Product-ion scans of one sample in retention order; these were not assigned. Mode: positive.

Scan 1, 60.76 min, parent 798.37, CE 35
669.40 [1.000]; 770.41 [0.283]; 781.54 [0.145];
780.63 [0.095]; 343.22 [0.070]; 779.84 [0.047];
739.18 [0.045]; 753.53 [0.041]; 571.59 [0.037];
652.54 [0.036]; 597.44 [0.035]; 651.45 [0.032];
735.68 [0.031]; 763.67 [0.024]; 685.21 [0.022];
726.47 [0.021]; 710.64 [0.021]; 698.76 [0.020]

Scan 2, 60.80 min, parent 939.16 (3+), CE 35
1236.74 [1.000]; 1237.66 [0.938]; 1074.49 [0.824];
1451.93 [0.748]; 669.34 [0.739]; 1168.80 [0.689];
893.60 [0.642]; 1352.88 [0.628]; 1090.94 [0.594];
1069.74 [0.543]; 1335.99 [0.528]; 1170.97 [0.520];
765.51 [0.500]; 535.50 [0.498]; 585.07 [0.497];
1364.74 [0.486]; 1286.06 [0.480]; 1006.68 [0.468];
1281.82 [0.448]; 1452.93 [0.417]; 1135.75 [0.398];
1125.97 [0.367]; 526.61 [0.356]; 677.03 [0.346];
1353.89 [0.316]; 1081.88 [0.305]; 1347.77 [0.290];
1535.02 [0.279]; 1169.74 [0.278]; 1218.67 [0.270];
897.52 [0.264]; 1463.87 [0.249]; 670.42 [0.243];
1075.60 [0.243]; 1282.81 [0.236]; 636.47 [0.223]

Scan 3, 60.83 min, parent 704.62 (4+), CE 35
768.32 [1.000]; 824.72 [0.640]; 732.51 [0.432];
874.20 [0.363]; 890.48 [0.322]; 733.25 [0.303];
641.40 [0.297]; 584.89 [0.296]; 676.83 [0.286];
535.60 [0.245]; 960.21 [0.207]; 909.62 [0.144];
526.46 [0.118]; 891.17 [0.118]; 517.43 [0.115];
499.84 [0.112]; 645.11 [0.109]; 910.22 [0.103];
686.31 [0.100]; 640.57 [0.099]; 960.83 [0.098];
897.70 [0.098]; 683.01 [0.094]; 668.21 [0.094];
857.82 [0.090]; 642.09 [0.086]; 898.66 [0.079];
825.60 [0.076]; 512.53 [0.070]; 685.42 [0.067];
619.05 [0.067]; 677.62 [0.064]; 962.06 [0.063];
585.56 [0.062]; 687.12 [0.061]; 449.24 [0.060]

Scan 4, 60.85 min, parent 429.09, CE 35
341.02 [1.000]; 358.69 [0.107]; 411.21 [0.047];
319.04 [0.027]; 410.19 [0.026]; 357.75 [0.025]

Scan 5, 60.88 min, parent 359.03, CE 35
341.07 [1.000]; 269.98 [0.305]; 269.11 [0.246];
340.42 [0.123]; 268.25 [0.083]; 342.03 [0.075];
288.18 [0.063]; 327.08 [0.060]; 270.97 [0.058];
313.48 [0.058]; 287.06 [0.047]; 314.90 [0.046];
230.26 [0.045]; 129.09 [0.044]; 342.85 [0.043];
285.90 [0.042]; 330.96 [0.042]; 348.81 [0.042];
317.58 [0.038]; 315.60 [0.032]; 298.15 [0.031];
344.78 [0.028]; 312.45 [0.028]; 201.12 [0.027];
267.45 [0.025]; 244.45 [0.025]; 227.38 [0.023];
359.22 [0.022]

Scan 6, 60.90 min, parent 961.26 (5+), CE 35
1204.02 [1.000]; 1148.43 [0.779]; 1204.66 [0.522];
903.11 [0.343]; 746.65 [0.245]; 940.70 [0.231];
1168.76 [0.224]; 1149.13 [0.187]; 1144.80 [0.179];
913.90 [0.171]; 943.34 [0.170]; 949.96 [0.169];
1134.31 [0.155]; 1167.23 [0.154]; 1237.70 [0.141];
1080.43 [0.139]; 1140.52 [0.135]; 907.91 [0.134];
1304.69 [0.130]; 912.84 [0.128]; 899.00 [0.117];
1129.42 [0.115]; 854.55 [0.114]; 1141.49 [0.113];
1143.22 [0.110]; 1070.99 [0.109]; 825.45 [0.109];
1123.19 [0.108]; 1001.49 [0.108]; 1151.66 [0.107];
903.74 [0.105]; 1169.36 [0.103]; 1150.96 [0.098];
1173.58 [0.097]; 1152.96 [0.096]; 1125.41 [0.094]

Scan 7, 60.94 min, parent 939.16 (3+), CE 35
1236.66 [1.000]; 1451.88 [0.989]; 1237.76 [0.978];
1168.65 [0.972]; 669.40 [0.918]; 1352.80 [0.865];
1090.97 [0.809]; 1074.56 [0.775]; 535.33 [0.633];
765.46 [0.621]; 1170.86 [0.571]; 1006.69 [0.556];
893.70 [0.547]; 1347.87 [0.539]; 1285.89 [0.502];
1069.69 [0.479]; 1364.74 [0.477]; 1335.41 [0.475];
1452.99 [0.452]; 1281.80 [0.448]; 1463.79 [0.441];
1125.62 [0.414]; 1169.74 [0.403]; 584.68 [0.397];
526.30 [0.391]; 1135.78 [0.380]; 1353.79 [0.346];
641.59 [0.332]; 1336.22 [0.326]; 676.90 [0.323];
747.38 [0.317]; 1119.56 [0.308]; 1282.79 [0.295];
1580.00 [0.288]; 636.40 [0.283]; 1218.24 [0.265]

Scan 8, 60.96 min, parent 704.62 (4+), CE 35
824.78 [1.000]; 767.98 [0.752]; 732.75 [0.738];
874.27 [0.611]; 584.84 [0.469]; 768.84 [0.316];
641.42 [0.257]; 535.31 [0.243]; 890.93 [0.237];
499.87 [0.209]; 909.77 [0.203]; 857.72 [0.184];
962.28 [0.177]; 676.85 [0.177]; 650.50 [0.175];
960.66 [0.172]; 674.31 [0.163]; 576.05 [0.161];
640.39 [0.156]; 686.53 [0.147]; 687.45 [0.133];
722.76 [0.132]; 683.47 [0.132]; 682.38 [0.116];
645.03 [0.113]; 526.46 [0.106]; 876.99 [0.105];
667.90 [0.105]; 897.60 [0.103]; 959.95 [0.101];
695.55 [0.096]; 449.73 [0.093]; 815.83 [0.092];
751.01 [0.091]; 684.72 [0.091]; 627.50 [0.090]

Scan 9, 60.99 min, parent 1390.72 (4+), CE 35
1561.26 [1.000]; 1481.09 [0.992]; 1316.35 [0.834];
1594.67 [0.813]; 1633.39 [0.748]; 1505.89 [0.714];
951.65 [0.667]; 1437.44 [0.625]; 1201.42 [0.621];
1251.16 [0.544]; 932.70 [0.521]; 1830.40 [0.471];
1671.33 [0.451]; 1543.92 [0.441]; 1343.51 [0.438];
1632.66 [0.426]; 1523.93 [0.423]; 1543.05 [0.417];
1102.66 [0.415]; 1344.14 [0.413]; 1202.50 [0.376];
1945.07 [0.361]; 1595.60 [0.355]; 1374.95 [0.324];
1311.77 [0.320]; 1429.93 [0.317]; 1445.76 [0.284];
1506.70 [0.281]; 1698.19 [0.273]; 1567.71 [0.272];
1821.58 [0.260]; 1653.11 [0.257]; 1315.06 [0.252];
1673.05 [0.250]; 1555.43 [0.247]; 1045.86 [0.245]

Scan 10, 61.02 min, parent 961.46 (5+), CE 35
1204.29 [1.000]; 1148.42 [0.466]; 1203.48 [0.399];
903.78 [0.384]; 939.89 [0.346]; 947.00 [0.338];
942.27 [0.328]; 943.74 [0.274]; 945.62 [0.227];
1091.27 [0.224]; 942.95 [0.219]; 925.05 [0.209];
907.55 [0.203]; 931.61 [0.200]; 1151.06 [0.200];
928.79 [0.193]; 1080.12 [0.193]; 1129.77 [0.179];
938.38 [0.172]; 933.98 [0.169]; 1143.87 [0.167];
1095.81 [0.165]; 940.62 [0.165]; 1162.77 [0.165];
835.36 [0.164]; 1138.82 [0.161]; 1513.33 [0.148];
1158.35 [0.146]; 768.71 [0.146]; 1304.22 [0.146];
914.80 [0.142]; 911.61 [0.139]; 1650.21 [0.139];
982.84 [0.135]; 929.75 [0.135]; 1025.14 [0.133]

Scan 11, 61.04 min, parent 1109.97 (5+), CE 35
1072.83 [1.000]; 1256.20 [0.862]; 1202.03 [0.850];
1193.12 [0.833]; 1247.06 [0.804]; 1194.62 [0.675];
1087.79 [0.654]; 1093.04 [0.645]; 1225.06 [0.596];
1032.17 [0.578]; 1091.32 [0.574]; 1032.77 [0.536];
1305.60 [0.517]; 1059.23 [0.492]; 953.25 [0.489];
1050.14 [0.463]; 1097.52 [0.450]; 1550.82 [0.438];
1437.97 [0.433]; 1020.27 [0.394]; 1429.36 [0.393];
1439.01 [0.375]; 1041.63 [0.372]; 1078.48 [0.356];
1312.56 [0.337]; 1185.47 [0.334]; 829.64 [0.333];
1251.89 [0.328]; 1246.18 [0.327]; 1265.20 [0.296];
1094.40 [0.292]; 1187.94 [0.292]; 1376.41 [0.289];
1247.73 [0.286]; 1162.51 [0.285]; 1126.04 [0.280]

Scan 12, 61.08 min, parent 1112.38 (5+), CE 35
1171.61 [1.000]; 1253.64 [0.928]; 959.18 [0.911];
1202.29 [0.854]; 1225.40 [0.850]; 1201.37 [0.801];
1196.02 [0.750]; 1281.95 [0.670]; 1343.49 [0.625];
1224.63 [0.609]; 1250.72 [0.607]; 1053.47 [0.599];
1332.17 [0.589]; 1277.87 [0.585]; 1438.51 [0.569];
837.12 [0.526]; 932.58 [0.422]; 1047.90 [0.421];
1325.76 [0.411]; 1437.64 [0.395]; 1220.54 [0.371];
1196.87 [0.371]; 1175.96 [0.366]; 1096.20 [0.366];
1050.25 [0.347]; 1213.04 [0.327]; 953.09 [0.317];
1344.66 [0.311]; 1275.01 [0.306]; 1337.68 [0.305];
1210.04 [0.296]; 1190.11 [0.290]; 1335.08 [0.290];
601.52 [0.280]; 951.17 [0.274]; 1258.99 [0.270]

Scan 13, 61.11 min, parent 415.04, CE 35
326.98 [1.000]; 344.78 [0.105]; 397.18 [0.072];
396.25 [0.046]; 399.13 [0.044]; 369.33 [0.039];
373.71 [0.031]

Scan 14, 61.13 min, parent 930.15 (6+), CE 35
1158.28 [1.000]; 960.69 [0.953]; 870.31 [0.923];
910.82 [0.923]; 913.54 [0.911]; 911.67 [0.643];
788.03 [0.625]; 1192.65 [0.621]; 883.86 [0.614];
770.18 [0.608]; 894.33 [0.604]; 758.55 [0.555];
744.92 [0.542]; 1198.16 [0.494]; 1144.59 [0.463];
1096.95 [0.434]; 841.96 [0.428]; 952.58 [0.428];
903.58 [0.420]; 909.67 [0.416]; 858.41 [0.407];
882.05 [0.388]; 1296.79 [0.376]; 871.52 [0.359];
915.21 [0.346]; 912.61 [0.341]; 1220.93 [0.336];
963.29 [0.335]; 888.88 [0.330]; 1243.42 [0.322];
968.46 [0.318]; 866.86 [0.313]; 867.61 [0.312];
889.83 [0.312]; 949.08 [0.302]; 837.60 [0.293]

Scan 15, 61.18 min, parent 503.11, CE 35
281.12 [1.000]; 415.14 [0.303]; 484.98 [0.147];
341.07 [0.122]; 221.14 [0.082]; 298.82 [0.080];
474.83 [0.032]; 297.97 [0.032]; 265.08 [0.025];
484.22 [0.024]; 445.00 [0.023]; 486.07 [0.021];
493.96 [0.021]

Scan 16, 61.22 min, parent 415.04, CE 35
327.04 [1.000]; 344.85 [0.098]; 397.09 [0.090];
398.98 [0.052]; 396.33 [0.052]; 295.26 [0.024];
369.28 [0.022]

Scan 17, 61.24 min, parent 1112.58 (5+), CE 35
1224.81 [1.000]; 1171.53 [0.985]; 1438.06 [0.664];
1196.29 [0.650]; 1065.88 [0.440]; 1225.70 [0.427];
1315.57 [0.404]; 1258.66 [0.394]; 1096.19 [0.377];
1167.58 [0.365]; 1053.04 [0.349]; 1045.92 [0.343];
1282.15 [0.339]; 1335.34 [0.337]; 953.40 [0.315];
1343.36 [0.306]; 1094.70 [0.290]; 967.11 [0.281];
951.55 [0.280]; 1072.06 [0.276]; 1297.20 [0.264];
1475.17 [0.259]; 1046.58 [0.257]; 1197.44 [0.257];
1429.23 [0.246]; 1201.35 [0.244]; 1159.42 [0.240];
1083.45 [0.230]; 1049.45 [0.227]; 1275.15 [0.226];
959.07 [0.225]; 1093.28 [0.219]; 1193.01 [0.206];
1338.07 [0.201]; 932.73 [0.199]; 1153.61 [0.196]

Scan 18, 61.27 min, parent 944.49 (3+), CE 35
923.47 [1.000]; 897.77 [0.150]; 1082.33 [0.133];
926.58 [0.109]; 1343.78 [0.108]; 1252.71 [0.107];
925.74 [0.106]; 1352.50 [0.098]; 1091.16 [0.086];
1001.96 [0.083]; 641.32 [0.082]; 669.53 [0.076];
535.35 [0.073]; 917.44 [0.071]; 924.87 [0.070];
1168.36 [0.060]; 585.12 [0.057]; 908.96 [0.056];
1342.56 [0.055]; 652.53 [0.054]; 1282.72 [0.051];
963.87 [0.050]; 1017.56 [0.049]; 788.56 [0.049];
1110.15 [0.048]; 1281.57 [0.047]; 1452.20 [0.046];
1243.58 [0.046]; 576.19 [0.046]; 931.23 [0.045];
1235.27 [0.044]; 1169.16 [0.044]; 1125.72 [0.043];
798.62 [0.043]; 1151.88 [0.042]; 1153.61 [0.042]

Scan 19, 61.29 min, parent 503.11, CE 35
281.02 [1.000]; 415.06 [0.301]; 341.07 [0.134];
485.01 [0.067]; 298.06 [0.061]; 298.88 [0.055];
484.40 [0.054]; 221.09 [0.042]; 265.03 [0.037];
443.84 [0.034]; 483.26 [0.033]; 493.33 [0.030];
461.44 [0.024]

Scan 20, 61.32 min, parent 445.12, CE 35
429.11 [1.000]; 426.87 [0.250]; 341.20 [0.146];
340.59 [0.038]; 424.98 [0.038]; 401.52 [0.024];
399.08 [0.023]

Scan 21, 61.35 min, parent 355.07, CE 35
267.06 [1.000]; 284.94 [0.148]; 339.10 [0.044]

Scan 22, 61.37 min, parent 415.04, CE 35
327.08 [1.000]; 344.78 [0.148]; 399.14 [0.059];
397.06 [0.057]; 396.25 [0.032]

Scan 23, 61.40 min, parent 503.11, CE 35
281.14 [1.000]; 415.18 [0.305]; 484.64 [0.167];
341.12 [0.131]; 221.18 [0.081]; 298.46 [0.073];
485.29 [0.055]; 486.22 [0.028]; 493.58 [0.026];
443.97 [0.026]; 482.82 [0.025]; 265.22 [0.024];
299.10 [0.023]; 457.03 [0.021]

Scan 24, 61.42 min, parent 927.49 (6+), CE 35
1201.67 [1.000]; 1129.61 [0.581]; 1001.04 [0.550];
1297.28 [0.492]; 854.70 [0.490]; 1139.10 [0.452];
1144.21 [0.445]; 758.41 [0.444]; 1034.23 [0.440];
1008.95 [0.425]; 1179.84 [0.404]; 900.70 [0.404];
968.95 [0.388]; 780.09 [0.383]; 1138.19 [0.374];
1110.53 [0.368]; 904.10 [0.364]; 994.89 [0.323];
875.69 [0.316]; 991.58 [0.305]; 1111.27 [0.303];
896.90 [0.301]; 1053.99 [0.295]; 1158.00 [0.289];
845.67 [0.249]; 1158.64 [0.245]; 1130.49 [0.243];
951.14 [0.242]; 910.07 [0.239]; 973.14 [0.228];
1144.99 [0.224]; 882.81 [0.223]; 1009.77 [0.216];
903.44 [0.204]; 901.69 [0.201]; 1125.27 [0.194]

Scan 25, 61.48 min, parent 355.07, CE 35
267.03 [1.000]; 284.95 [0.166]; 339.08 [0.047];
269.05 [0.020]

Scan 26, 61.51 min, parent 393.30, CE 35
374.99 [1.000]; 351.93 [0.233]; 376.10 [0.186];
364.98 [0.089]; 281.34 [0.065]; 393.03 [0.061];
134.28 [0.056]; 348.24 [0.051]; 353.14 [0.047];
350.06 [0.046]; 305.40 [0.042]; 343.57 [0.042];
334.10 [0.041]; 368.10 [0.041]; 377.07 [0.038];
302.53 [0.033]; 373.00 [0.032]; 333.15 [0.032];
348.96 [0.031]; 280.40 [0.027]; 258.90 [0.026];
213.11 [0.025]; 347.39 [0.025]; 211.54 [0.025];
169.33 [0.025]; 335.14 [0.022]; 371.05 [0.022];
346.59 [0.021]; 357.18 [0.020]

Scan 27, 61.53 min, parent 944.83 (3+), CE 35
923.67 [1.000]; 1245.07 [0.150]; 1082.05 [0.122];
669.45 [0.110]; 1083.10 [0.109]; 908.37 [0.083];
832.30 [0.079]; 585.21 [0.074]; 1125.15 [0.074];
535.55 [0.070]; 925.99 [0.070]; 641.42 [0.069];
1294.71 [0.069]; 897.69 [0.066]; 1381.52 [0.063];
1252.61 [0.057]; 1352.93 [0.056]; 1168.83 [0.055];
781.57 [0.054]; 1281.70 [0.054]; 890.24 [0.053];
632.90 [0.052]; 677.14 [0.048]; 926.78 [0.048];
1116.13 [0.047]; 1022.66 [0.047]; 1663.99 [0.047];
642.35 [0.044]; 1090.04 [0.043]; 858.80 [0.041];
699.83 [0.041]; 1480.18 [0.040]; 1312.29 [0.039];
1171.20 [0.039]; 990.88 [0.039]; 1300.42 [0.038]

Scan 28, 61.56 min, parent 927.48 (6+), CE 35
1201.66 [1.000]; 1158.16 [0.517]; 780.29 [0.433];
957.90 [0.403]; 903.93 [0.372]; 1034.88 [0.332];
1334.93 [0.298]; 973.24 [0.295]; 1297.22 [0.289];
896.62 [0.260]; 854.37 [0.252]; 1129.62 [0.240];
886.80 [0.230]; 911.01 [0.230]; 758.60 [0.221];
909.25 [0.221]; 883.77 [0.214]; 1011.20 [0.213];
1138.66 [0.208]; 866.96 [0.205]; 878.71 [0.198];
1009.01 [0.196]; 1007.08 [0.187]; 1197.24 [0.177];
997.76 [0.170]; 1264.70 [0.170]; 1134.77 [0.157];
1034.24 [0.156]; 1102.13 [0.156]; 882.40 [0.149];
1209.32 [0.145]; 1139.36 [0.143]; 940.12 [0.141];
1046.28 [0.139]; 379.61 [0.137]; 1323.19 [0.136]

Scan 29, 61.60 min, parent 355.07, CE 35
266.98 [1.000]; 284.88 [0.181]; 339.01 [0.037];
337.02 [0.030]

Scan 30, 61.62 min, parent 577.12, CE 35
558.74 [1.000]; 517.60 [0.333]; 489.04 [0.295];
355.07 [0.289]; 566.11 [0.282]; 559.55 [0.277];
415.34 [0.271]; 533.32 [0.263]; 221.13 [0.240];
555.33 [0.228]; 281.08 [0.178]; 531.01 [0.170];
541.13 [0.138]; 267.17 [0.135]; 553.21 [0.121];
557.62 [0.098]; 513.43 [0.098]; 490.88 [0.094];
536.03 [0.086]; 530.24 [0.058]; 576.98 [0.055];
503.43 [0.055]; 514.38 [0.053]; 518.47 [0.052];
522.65 [0.049]; 449.35 [0.048]; 239.05 [0.046];
206.91 [0.044]; 481.18 [0.044]; 483.11 [0.044];
448.39 [0.042]; 556.55 [0.040]; 477.58 [0.036];
249.24 [0.035]; 469.08 [0.034]; 534.16 [0.034]

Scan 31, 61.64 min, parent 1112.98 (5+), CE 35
1225.53 [1.000]; 1176.78 [0.961]; 1094.54 [0.855];
1166.39 [0.667]; 1277.88 [0.651]; 1095.76 [0.643];
1066.10 [0.629]; 1332.43 [0.613]; 1387.10 [0.598];
1001.79 [0.513]; 820.73 [0.496]; 1202.65 [0.491];
1086.91 [0.448]; 1438.46 [0.434]; 1229.59 [0.428];
1000.25 [0.413]; 1312.39 [0.394]; 810.10 [0.393];
1255.60 [0.352]; 680.66 [0.340]; 1265.39 [0.323];
947.81 [0.317]; 1089.27 [0.315]; 1075.11 [0.292];
747.46 [0.266]; 959.73 [0.261]; 1282.75 [0.259];
826.85 [0.245]; 1313.21 [0.230]; 867.29 [0.210];
1430.70 [0.205]; 1635.26 [0.200]; 890.32 [0.188];
1040.84 [0.184]; 1208.57 [0.182]; 1066.75 [0.174]

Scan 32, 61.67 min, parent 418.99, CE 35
401.19 [1.000]; 400.55 [0.371]; 330.04 [0.295];
403.06 [0.175]; 329.04 [0.161]; 331.06 [0.115];
351.03 [0.093]; 347.90 [0.080]; 418.94 [0.068];
328.15 [0.064]; 375.00 [0.058]; 377.16 [0.054];
327.10 [0.051]; 402.23 [0.047]; 383.02 [0.046];
390.85 [0.045]; 398.84 [0.037]; 372.89 [0.035];
359.89 [0.032]; 378.18 [0.031]; 272.92 [0.027];
407.03 [0.027]; 375.84 [0.026]; 386.75 [0.026];
346.78 [0.025]; 361.06 [0.024]; 323.23 [0.024];
409.58 [0.022]; 395.80 [0.022]; 388.60 [0.022];
355.25 [0.021]

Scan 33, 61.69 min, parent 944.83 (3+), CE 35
926.30 [1.000]; 983.96 [0.805]; 972.78 [0.604];
1008.03 [0.542]; 885.18 [0.532]; 714.73 [0.427];
926.94 [0.401]; 457.39 [0.394]; 928.23 [0.381];
830.79 [0.321]; 727.43 [0.320]; 924.68 [0.278];
985.86 [0.252]; 1189.23 [0.237]; 792.21 [0.235];
797.58 [0.231]; 878.85 [0.219]; 894.58 [0.207];
898.93 [0.204]; 981.40 [0.204]; 823.41 [0.199];
1334.64 [0.199]; 922.05 [0.179]; 1245.18 [0.171];
1169.92 [0.158]; 782.02 [0.155]; 1226.47 [0.153];
866.79 [0.148]; 1580.23 [0.147]; 673.14 [0.147];
599.01 [0.145]; 1043.91 [0.144]; 1220.52 [0.143];
1335.65 [0.139]; 890.53 [0.131]; 917.84 [0.125]

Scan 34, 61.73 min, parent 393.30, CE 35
374.97 [1.000]; 375.89 [0.400]; 352.00 [0.384];
373.00 [0.214]; 374.37 [0.202]; 348.86 [0.177];
347.06 [0.155]; 351.26 [0.146]; 281.25 [0.144];
333.92 [0.127]; 353.04 [0.124]; 323.18 [0.116];
332.96 [0.110]; 384.14 [0.088]; 349.93 [0.078];
299.00 [0.076]; 356.86 [0.076]; 393.63 [0.074];
334.93 [0.074]; 321.45 [0.068]; 282.45 [0.062];
366.00 [0.062]; 325.11 [0.059]; 134.38 [0.056];
318.87 [0.048]; 280.37 [0.043]; 297.94 [0.042];
364.77 [0.041]; 246.91 [0.033]; 217.06 [0.031];
390.88 [0.029]; 370.85 [0.028]; 378.40 [0.028];
271.43 [0.027]; 337.31 [0.025]; 305.14 [0.025]

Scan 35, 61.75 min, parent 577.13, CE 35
559.14 [1.000]; 355.18 [0.796]; 558.32 [0.636];
221.18 [0.557]; 281.22 [0.436]; 532.85 [0.357];
414.89 [0.314]; 489.01 [0.207]; 530.95 [0.198];
491.92 [0.166]; 401.10 [0.157]; 517.32 [0.140];
557.22 [0.136]; 499.82 [0.124]; 518.14 [0.122];
540.93 [0.111]; 560.12 [0.094]; 535.26 [0.088];
229.27 [0.087]; 536.57 [0.087]; 267.03 [0.085];
549.20 [0.084]; 553.45 [0.078]; 537.84 [0.066];
577.20 [0.062]; 249.23 [0.061]; 413.47 [0.058];
566.75 [0.055]; 538.69 [0.055]; 455.85 [0.052];
419.07 [0.049]; 298.84 [0.047]; 427.31 [0.045];
457.44 [0.044]; 540.30 [0.039]; 547.24 [0.038]

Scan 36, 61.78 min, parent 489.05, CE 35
401.04 [1.000]; 470.83 [0.199]; 452.77 [0.041];
418.42 [0.039]; 429.82 [0.034]; 442.71 [0.030];
469.03 [0.024]; 488.87 [0.024]; 429.13 [0.023]

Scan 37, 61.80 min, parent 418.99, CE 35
401.00 [1.000]; 403.13 [0.200]; 329.01 [0.166];
329.94 [0.133]; 400.32 [0.127]; 331.03 [0.116];
377.77 [0.084]; 418.92 [0.078]; 360.10 [0.071];
383.26 [0.061]; 374.89 [0.052]; 328.06 [0.045];
402.10 [0.044]; 372.81 [0.041]; 347.19 [0.040];
393.43 [0.035]; 395.85 [0.034]; 351.02 [0.032];
327.35 [0.029]; 409.62 [0.029]; 390.16 [0.029];
407.25 [0.025]; 344.99 [0.023]; 387.02 [0.023];
346.12 [0.021]; 325.05 [0.021]

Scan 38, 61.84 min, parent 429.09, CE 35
341.09 [1.000]; 358.82 [0.080]; 410.87 [0.060];
358.03 [0.045]; 319.00 [0.040]

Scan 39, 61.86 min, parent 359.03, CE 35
341.01 [1.000]; 270.04 [0.299]; 269.01 [0.196];
271.04 [0.116]; 327.05 [0.097]; 340.38 [0.084];
268.01 [0.061]; 288.05 [0.058]; 286.97 [0.050];
343.12 [0.043]; 314.84 [0.031]; 299.50 [0.029];
317.82 [0.029]; 342.20 [0.028]; 312.80 [0.027];
323.05 [0.024]; 285.03 [0.022]; 338.82 [0.020]

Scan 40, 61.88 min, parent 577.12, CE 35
558.77 [1.000]; 355.23 [0.675]; 415.07 [0.302];
560.02 [0.268]; 281.19 [0.264]; 221.10 [0.258];
517.99 [0.199]; 530.85 [0.184]; 540.36 [0.147];
460.92 [0.093]; 517.29 [0.087]; 541.25 [0.084];
489.14 [0.079]; 535.99 [0.078]; 512.92 [0.077];
499.94 [0.072]; 518.82 [0.067]; 503.70 [0.061];
267.10 [0.052]; 548.33 [0.051]; 531.59 [0.047];
534.17 [0.046]; 502.85 [0.044]; 537.06 [0.043];
500.88 [0.043]; 249.14 [0.042]; 567.38 [0.042];
513.92 [0.042]; 556.72 [0.042]; 401.07 [0.041];
265.32 [0.041]; 532.55 [0.039]; 523.16 [0.037];
239.16 [0.032]; 533.26 [0.032]; 343.11 [0.031]

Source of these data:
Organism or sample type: Homo sapiens
Mass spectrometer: Thermo LTQ XL
Sample: material: sweat; fraction: gel slice I; treatment: exercise on treadmill; method: gel loaded with 2ug_Protein; chromatography: Reversed phase; Easy-Spray PepMap 50µm x 150µm, 100Å, 2µm
Project: The in-gel proteomic characterization of exercise-induced sweat - (part III)
